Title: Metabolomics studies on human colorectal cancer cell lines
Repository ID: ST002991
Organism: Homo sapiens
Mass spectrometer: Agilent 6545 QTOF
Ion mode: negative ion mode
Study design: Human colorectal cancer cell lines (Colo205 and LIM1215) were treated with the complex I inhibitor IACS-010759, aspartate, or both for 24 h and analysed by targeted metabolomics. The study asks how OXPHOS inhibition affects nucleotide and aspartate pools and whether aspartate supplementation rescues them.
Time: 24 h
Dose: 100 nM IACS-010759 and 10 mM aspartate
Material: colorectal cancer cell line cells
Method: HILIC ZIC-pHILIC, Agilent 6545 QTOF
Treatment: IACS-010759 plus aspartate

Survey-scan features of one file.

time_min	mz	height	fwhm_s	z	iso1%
16.36	74.025	2.3e4	25	-	-
16.38	121.029	3.7e4	20	1	9
16.39	121.043	1.8e4	20	-	-
16.41	417.094	1.1e4	9	-	-
16.44	560.897	2.2e4	12	-	-
16.45	560.872	4.2e4	51	-	-
16.45	562.872	1.9e4	53	-	-
16.49	188.056	1.3e5	20	1	9
16.49	188.073	6.2e4	19	1	10
16.50	367.127	1.8e4	7	-	-
16.51	231.062	2.0e4	18	1	13
16.51	305.063	1.6e4	20	-	-
16.51	283.029	1.1e4	49	-	-
16.51	231.081	1.1e4	12	1	14
16.51	435.083	1.1e4	21	-	-
16.53	304.060	3.7e4	22	-	-
16.53	657.122	1.5e4	18	1	28
16.54	321.086	1.2e4	23	1	18
16.55	635.141	4.2e4	16	1	27
16.55	260.088	1.1e4	23	-	-
16.56	328.057	3.9e4	26	1	15
16.56	143.046	2.6e4	22	-	-
16.56	305.044	2.4e4	20	-	-
16.56	328.078	2.0e4	25	-	-
16.58	613.159	7.5e4	14	1	27
16.58	272.107	4.8e4	22	-	-
16.58	288.065	1.8e4	20	-	-
16.59	272.088	9.3e4	22	-	-
16.59	254.077	1.3e4	22	1	16
16.62	306.076	4.4e6	22	1	9
16.62	307.098	2.2e5	21	-	-
16.62	304.081	1.8e4	22	-	-
16.63	143.061	1.4e4	22	-	-
16.63	261.072	1.1e4	20	-	-
16.64	161.045	1.8e4	32	-	-
16.64	228.098	1.6e4	22	-	-
16.65	309.079	2.0e4	21	-	-
16.65	273.091	1.1e4	24	-	-
16.70	88.052	2.5e4	26	-	-
16.73	88.041	4.7e4	24	-	-
16.77	71.014	3.0e4	20	-	-
16.78	115.004	1.8e4	18	-	-
16.78	366.108	1.4e4	34	-	-
16.78	560.897	1.4e4	17	-	-
16.79	367.105	5.3e4	39	1	15
16.79	175.024	2.4e4	17	1	9
16.79	175.041	1.2e4	22	-	-
16.80	71.024	1.5e4	19	-	-
16.85	182.074	2.2e4	21	-	-
16.85	244.078	1.8e4	20	-	-
16.87	244.058	3.9e4	19	1	8
16.87	95.977	1.8e4	26	-	-
16.87	167.041	1.4e4	41	-	-
16.88	96.970	1.3e5	20	-	-
16.88	182.058	4.4e4	22	1	6
16.88	122.985	2.2e4	20	-	-
16.89	78.960	7.0e4	21	-	-
16.89	96.982	6.3e4	22	-	-
16.89	123.993	1.1e4	19	-	-
16.90	78.970	3.6e4	21	-	-
16.91	326.108	2.3e4	24	-	-
16.91	326.129	1.4e4	18	-	-
16.92	95.962	3.1e4	21	-	-
16.94	177.040	1.5e4	22	-	-
16.98	146.046	2.4e6	25	1	4
17.01	146.075	3.2e5	6	-	-
17.01	102.056	2.1e5	24	1	5
17.01	128.035	1.3e5	26	-	-
17.01	315.100	1.1e4	16	-	-
17.03	102.069	1.1e5	24	1	5
17.03	147.064	5.2e4	25	-	-
17.03	315.080	1.9e4	16	-	-
17.04	168.028	1.2e4	22	-	-
17.06	128.049	6.9e4	26	-	-
17.09	174.040	6.8e4	19	-	-
17.10	314.096	1.4e4	17	-	-
17.13	174.057	3.4e4	19	-	-
17.23	127.051	4.7e4	22	-	-
17.23	426.045	2.7e4	20	-	-
17.24	145.062	6.9e5	16	-	-
17.24	145.076	2.8e5	22	-	-
17.24	426.021	5.3e4	20	-	-
17.25	325.144	1.6e4	22	-	-
17.26	325.124	3.3e4	22	-	-
17.29	127.065	2.1e4	22	-	-
17.31	161.045	1.1e4	20	1	9
17.33	132.031	4.4e5	22	-	-
17.34	132.045	2.3e5	22	-	-
17.35	126.004	2.6e4	25	-	-
17.35	115.004	1.9e4	22	-	-
17.38	79.958	5.7e4	25	-	-
17.39	124.007	7.7e5	19	1	2
17.39	124.021	3.0e5	25	-	-
17.40	88.052	4.9e4	22	1	6
17.40	79.969	2.7e4	25	-	-
17.40	1045.005	1.1e4	26	1	28
17.41	88.041	9.3e4	22	1	5
17.44	133.034	2.2e4	22	-	-
17.50	606.073	7.9e4	21	1	21
17.52	323.027	1.5e4	19	1	12
17.54	613.138	1.1e4	20	-	-
17.56	628.055	1.2e4	20	1	24
17.59	131.046	1.3e4	19	-	-
17.67	214.066	1.1e4	21	-	-
17.74	214.048	2.0e4	21	-	-
17.75	147.030	3.7e4	22	-	-
17.75	147.044	1.9e4	20	-	-
17.76	117.019	2.2e4	18	-	-
17.76	117.033	1.1e4	18	-	-
17.98	104.035	1.4e5	22	1	4
17.98	74.025	1.2e4	22	1	8
17.98	122.982	1.1e4	86	-	-
18.03	104.048	7.1e4	21	-	-
18.05	188.939	1.2e4	41	-	-
18.18	122.967	2.1e4	90	-	-
18.32	78.970	1.5e4	26	-	-
18.33	259.022	1.1e4	27	-	-
18.34	96.982	1.5e4	20	-	-
18.40	96.971	2.4e4	20	-	-
18.42	78.960	2.8e4	25	-	-
18.47	505.987	3.4e4	20	1	18
18.48	506.012	1.6e4	9	-	-
18.54	333.058	1.6e4	22	-	-
18.72	71.014	5.3e4	22	-	-
18.74	115.004	2.4e5	23	1	5
18.74	115.016	1.2e5	22	1	5
18.74	71.024	2.4e4	22	-	-
18.75	133.014	1.5e6	22	1	4
18.75	133.034	3.5e5	9	-	-
18.75	89.025	5.7e4	23	1	6
18.75	89.037	3.0e4	22	-	-
18.75	134.031	2.5e4	23	-	-
18.87	565.046	1.3e4	22	-	-
19.09	249.994	5.3e4	45	-	-
19.19	259.018	3.8e4	26	-	-
19.28	173.957	1.5e4	47	-	-
19.33	172.958	1.3e5	45	-	-
19.34	154.947	7.9e4	47	-	-
19.34	172.973	6.6e4	45	-	-
19.34	232.924	4.4e4	36	-	-
19.34	232.943	2.1e4	39	-	-
19.34	174.957	1.1e4	43	-	-
19.35	136.937	2.0e4	42	-	-
19.38	154.962	4.0e4	48	-	-
19.45	421.065	2.2e4	29	-	-
19.45	61.989	1.6e4	37	-	-
19.54	249.027	3.6e5	5	-	-
19.55	221.012	1.7e4	30	-	-
19.55	239.022	1.6e4	30	-	-
19.61	179.056	2.6e6	28	1	5
19.61	179.088	3.4e5	12	-	-
19.61	180.075	6.4e4	27	-	-
19.61	201.037	1.4e4	24	-	-
19.62	154.062	3.9e4	36	1	10
19.63	117.019	1.5e4	25	1	8
19.63	141.019	1.2e4	26	1	11
19.64	125.024	2.0e4	28	-	-
19.65	99.009	2.0e4	28	-	-
19.65	99.021	1.1e4	25	-	-
19.66	283.029	1.8e4	23	-	-
19.67	87.009	4.8e4	28	-	-
19.71	161.045	8.9e4	28	-	-
19.71	359.139	6.5e4	23	-	-
19.71	161.061	4.8e4	27	-	-
19.72	359.118	1.3e5	23	1	15
19.72	181.076	1.3e4	27	-	-
19.74	87.021	2.4e4	29	-	-
19.75	154.077	1.8e4	36	1	13
19.88	249.994	5.1e4	133	-	-
19.97	249.027	3.8e5	21	-	-
20.23	249.027	3.5e5	7	-	-
20.49	61.003	1.4e4	94	-	-
20.60	236.860	1.1e4	76	-	-
20.64	60.994	2.5e4	97	-	-
20.70	160.949	1.6e4	83	-	-
20.76	191.019	3.7e4	22	-	-
20.79	191.037	1.8e4	22	1	10
21.31	249.021	4.4e5	60	-	-
21.46	249.027	3.6e5	24	-	-
21.94	249.022	4.4e5	66	-	-
22.04	249.993	4.8e4	98	-	-
22.28	174.957	1.1e4	41	-	-
22.53	352.076	1.2e4	112	-	-
22.91	173.957	2.0e4	160	-	-
23.08	249.015	4.0e5	24	-	-
23.08	154.947	9.6e4	164	-	-
23.08	136.937	2.5e4	149	-	-
23.08	288.949	1.1e4	126	1	21
23.09	172.973	8.5e4	161	-	-
23.09	232.924	5.3e4	144	-	-
23.09	154.962	5.2e4	161	-	-
23.18	155.947	1.2e4	155	-	-
23.21	292.891	1.5e4	124	-	-
23.23	232.943	2.5e4	148	-	-
23.30	174.957	1.4e4	122	-	-
23.43	249.009	4.4e5	30	-	-
23.43	198.954	1.4e4	457	-	-
23.44	172.958	1.7e5	162	-	-
23.45	136.951	1.3e4	149	-	-
23.89	249.003	4.4e5	24	-	-
24.01	196.921	1.1e4	7	-	-
24.05	350.860	1.1e4	59	-	-
24.12	176.912	1.8e4	64	-	-
24.13	99.926	2.0e4	61	-	-
24.22	196.905	2.3e4	64	-	-
24.23	116.928	1.1e5	57	-	-
24.23	272.882	6.6e4	64	-	-
24.23	272.902	3.2e4	65	-	-
24.24	192.911	1.7e4	62	-	-
24.25	194.922	1.6e5	64	1	16
24.25	195.905	5.0e4	63	-	-
24.26	194.905	3.1e5	66	-	-
24.26	116.941	5.6e4	53	-	-
24.27	176.895	3.9e4	60	1	19
24.32	117.928	1.4e4	53	-	-
24.35	273.883	1.5e4	68	-	-
24.63	198.957	1.2e4	18	-	-
24.80	248.992	3.7e5	65	-	-
24.86	198.955	1.2e4	11	-	-
25.10	484.904	2.1e4	4	-	-
25.24	484.903	2.4e4	5	-	-
25.55	407.924	1.9e4	5	-	-
25.59	484.904	3.2e4	18	-	-
25.64	198.954	1.1e4	7	-	-
25.82	191.019	1.1e4	152	-	-
25.84	198.959	1.1e4	18	-	-
25.94	484.903	3.6e4	13	-	-
25.94	328.945	1.1e4	152	1	18
26.02	328.924	2.0e4	150	-	-
26.13	484.904	4.2e4	7	-	-
26.37	588.852	1.1e4	124	-	-
26.38	484.903	4.8e4	10	-	-
26.38	198.954	1.1e4	31	-	-
26.44	388.912	1.2e4	80	-	-
26.53	435.105	1.6e4	8	-	-
26.69	484.904	4.9e4	4	-	-
26.69	198.959	1.1e4	9	-	-
26.72	466.867	1.6e4	142	-	-
26.99	485.901	1.4e4	7	-	-
27.07	435.106	2.0e4	5	-	-
27.08	252.034	1.5e4	176	-	-
27.09	252.014	3.1e4	185	-	-
27.24	388.912	1.3e4	80	-	-
27.26	388.890	2.6e4	161	-	-
27.27	484.903	5.2e4	11	-	-
27.28	406.901	2.5e5	177	1	19
27.28	406.924	1.3e5	174	-	-
27.28	484.879	1.1e5	145	1	23
27.28	562.856	3.0e4	126	-	-
27.42	198.958	1.2e4	27	-	-
27.59	484.904	5.0e4	9	-	-
27.60	408.921	2.1e4	7	-	-
27.68	436.086	1.1e4	142	-	-
27.71	417.072	1.8e4	274	1	28
27.72	435.083	4.0e4	156	-	-
27.80	198.957	1.1e4	11	-	-
27.84	237.124	4.7e4	108	-	-
27.85	411.089	2.5e4	71	1	28
27.86	237.143	2.6e4	93	-	-
27.94	435.106	1.5e4	10	1	29
28.02	239.139	1.8e4	128	-	-
28.33	173.957	2.4e4	47	-	-
28.42	173.973	1.2e4	47	-	-
28.58	292.910	1.3e4	37	-	-
28.70	116.929	1.5e4	4	-	-
28.71	194.905	1.1e5	4	-	-
28.71	188.035	6.1e4	3	1	15
28.71	406.900	5.8e4	4	1	22
28.71	144.045	5.6e4	4	1	9
28.71	194.922	5.4e4	4	1	16
28.71	272.882	4.1e4	3	1	20
28.71	188.051	3.1e4	3	-	-
28.71	406.924	3.0e4	4	-	-
28.71	144.060	2.7e4	4	1	11
28.71	170.997	2.1e4	5	-	-
28.71	288.974	2.0e4	4	-	-
28.71	230.986	1.9e4	5	-	-
28.71	272.902	1.9e4	5	-	-
28.71	195.905	1.8e4	4	-	-
28.71	238.978	1.7e4	5	-	-
28.71	223.170	1.7e4	4	1	27
28.71	267.159	1.3e4	4	1	31
28.71	130.992	1.2e4	5	-	-
28.71	180.989	1.2e4	4	-	-
28.71	176.895	1.2e4	4	-	-
28.71	293.175	1.2e4	9	-	-
28.71	171.012	1.1e4	4	-	-
28.73	484.878	4.5e4	5	1	24
28.73	338.972	1.1e4	5	-	-
28.74	336.919	1.3e5	4	-	-
28.74	474.866	1.1e5	4	-	-
28.74	414.876	1.1e5	4	-	-
28.74	473.846	4.5e4	4	-	-
28.74	76.981	3.0e4	5	-	-
28.74	562.858	2.3e4	5	1	31
28.74	95.980	2.0e4	5	-	-
28.74	174.957	1.9e4	5	-	-
28.74	588.849	1.8e4	4	1	40
28.74	570.835	1.7e4	4	1	39
28.74	455.835	1.4e4	4	-	-
28.74	318.887	1.3e4	4	-	-
28.74	510.868	1.3e4	4	1	34
28.74	533.813	1.2e4	4	-	-
28.74	640.830	1.1e4	5	1	40
28.75	94.981	3.3e5	5	-	-
28.75	172.958	2.4e5	5	-	-
28.75	336.898	2.3e5	4	1	21
28.75	396.863	2.1e5	4	1	27
28.75	474.842	2.0e5	5	1	35
28.75	94.993	1.7e5	5	-	-
28.75	172.973	1.3e5	4	-	-
28.75	154.947	1.2e5	4	-	-
28.75	396.885	1.0e5	4	1	30
28.75	518.851	8.4e4	4	1	40
28.75	154.962	6.9e4	4	-	-
28.75	76.970	5.9e4	5	-	-
28.75	578.817	5.7e4	4	1	45
28.75	456.830	5.3e4	4	1	36
28.75	335.900	5.3e4	4	-	-
28.75	258.921	5.1e4	5	1	19
28.75	440.871	5.1e4	5	1	31
28.75	395.867	4.7e4	4	-	-
28.75	534.810	4.6e4	4	1	43
28.75	596.827	4.3e4	4	1	48
28.75	500.839	4.2e4	4	1	35
28.75	517.853	3.8e4	4	-	-
28.75	415.874	3.1e4	4	-	-
28.75	136.937	3.1e4	5	-	-
28.75	577.819	2.9e4	4	-	-
28.75	198.954	2.8e4	11	-	-
28.75	258.940	2.8e4	5	-	-
28.75	674.805	2.8e4	4	1	55
28.75	552.820	2.7e4	4	1	39
28.75	456.854	2.7e4	3	-	-
28.75	335.921	2.7e4	4	-	-
28.75	413.877	2.7e4	4	-	-
28.75	430.835	2.6e4	4	1	31
28.75	337.918	2.6e4	4	-	-
28.75	395.889	2.5e4	4	-	-
28.75	412.825	2.4e4	4	-	-
28.75	416.874	2.3e4	4	-	-
28.75	439.875	2.2e4	5	-	-
28.75	492.854	2.0e4	4	1	37
28.75	595.829	2.0e4	4	-	-
28.75	656.794	1.9e4	4	1	55
28.75	499.842	1.8e4	4	-	-
28.75	699.803	1.8e4	3	-	-
28.75	352.879	1.8e4	4	1	27
28.75	233.924	1.8e4	6	-	-
28.75	96.978	1.8e4	4	-	-
28.75	778.777	1.7e4	4	1	70
28.75	136.951	1.5e4	5	-	-
28.75	155.947	1.5e4	4	-	-
28.75	682.791	1.4e4	4	1	53
28.75	638.782	1.4e4	4	1	52
28.75	413.900	1.4e4	5	-	-
28.75	257.924	1.4e4	5	-	-
28.75	621.825	1.4e4	4	-	-
28.75	673.807	1.2e4	4	-	-
28.75	666.826	1.2e4	5	1	52
28.75	544.845	1.1e4	5	1	47
28.75	777.779	1.1e4	3	-	-
28.76	232.924	1.3e5	5	-	-
28.76	232.943	6.5e4	5	-	-
28.76	352.857	4.0e4	5	1	26
28.76	370.867	3.9e4	5	1	28
28.76	700.800	3.1e4	3	1	45
28.76	622.823	2.2e4	4	1	48
28.76	370.889	2.0e4	6	1	26
28.76	234.924	1.5e4	6	-	-
28.76	198.970	1.3e4	14	-	-
28.76	380.904	1.3e4	5	1	29
28.76	804.773	1.1e4	3	1	52
28.77	292.891	1.2e5	5	-	-
28.77	292.911	6.5e4	3	1	20
28.77	310.902	5.5e4	5	1	21
28.77	293.890	2.6e4	5	-	-
28.77	294.889	1.9e4	5	-	-
28.77	115.920	1.5e4	5	-	-
28.78	96.960	2.4e4	22	-	-
28.78	126.905	2.1e4	9	-	-
28.79	126.919	1.1e4	9	-	-
28.79	242.961	1.1e4	28	-	-
28.91	471.964	2.8e4	4	-	-
29.00	135.945	2.2e4	24	-	-
29.09	435.105	2.7e4	20	-	-
29.27	417.095	1.3e4	9	-	-
29.46	325.183	2.7e4	55	-	-
29.46	252.034	2.5e4	114	-	-
29.47	248.975	1.3e7	137	1	3
29.47	352.078	2.7e5	74	1	21
29.47	471.940	7.7e4	24	1	5
29.47	435.084	5.2e4	112	1	26
29.47	252.014	5.1e4	116	-	-
29.47	526.041	3.5e4	49	1	34
29.47	498.952	3.5e4	30	1	6
29.47	353.100	3.0e4	68	-	-
29.47	336.897	2.2e4	5	-	-
29.47	339.199	1.5e4	70	-	-
29.47	325.204	1.3e4	53	-	-
